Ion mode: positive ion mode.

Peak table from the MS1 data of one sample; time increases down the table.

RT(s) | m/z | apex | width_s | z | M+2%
366 | 186.978 | 6.9e1 | 8 | - | -
368 | 297.083 | 3.7e1 | 21 | - | -
369 | 114.961 | 4.2e1 | 4 | - | -
369 | 141.961 | 7.2e1 | 3 | - | -
370 | 366.124 | 3.8e1 | 4 | - | -
370 | 599.127 | 6.9e1 | 6 | - | -
370 | 191.140 | 3.4e1 | 3 | - | -
372 | 140.991 | 8.2e1 | 3 | - | -
374 | 149.935 | 7.5e1 | 3 | - | -
374 | 142.990 | 3.8e1 | 7 | - | -
375 | 544.198 | 5.5e1 | 6 | - | -
376 | 140.995 | 7.8e1 | 4 | - | -
376 | 575.172 | 3.4e1 | 4 | - | -
377 | 677.285 | 5.8e1 | 3 | - | -
379 | 179.105 | 8.5e1 | 3 | - | -
379 | 100.960 | 3.7e1 | 8 | - | -
379 | 231.974 | 7.3e1 | 4 | - | -
379 | 161.096 | 7.2e1 | 3 | - | -
379 | 163.112 | 6.2e1 | 4 | - | -
379 | 133.101 | 3.7e1 | 3 | - | -
380 | 408.989 | 1.0e2 | 3 | - | -
380 | 410.984 | 6.2e1 | 3 | - | -
380 | 633.156 | 3.6e1 | 2 | - | -
381 | 141.982 | 3.7e1 | 6 | - | -
381 | 693.278 | 1.0e2 | 3 | 1 | -
382 | 186.982 | 6.3e1 | 5 | - | -
384 | 128.951 | 4.3e1 | 8 | - | -
385 | 182.962 | 6.1e1 | 63 | - | -
385 | 130.968 | 3.5e1 | 26 | - | -
386 | 142.990 | 4.3e1 | 26 | - | -
387 | 141.961 | 7.0e1 | 5 | - | -
387 | 147.934 | 9.5e1 | 46 | - | -
387 | 149.933 | 8.2e1 | 36 | - | -
387 | 116.961 | 4.1e1 | 8 | - | -
388 | 114.960 | 4.7e1 | 23 | - | -
388 | 100.960 | 3.7e1 | 14 | - | -
388 | 140.952 | 1.1e2 | 155 | - | -
390 | 191.143 | 4.3e1 | 3 | - | -
391 | 139.988 | 7.8e1 | 145 | - | -
391 | 128.953 | 3.9e1 | 41 | - | -
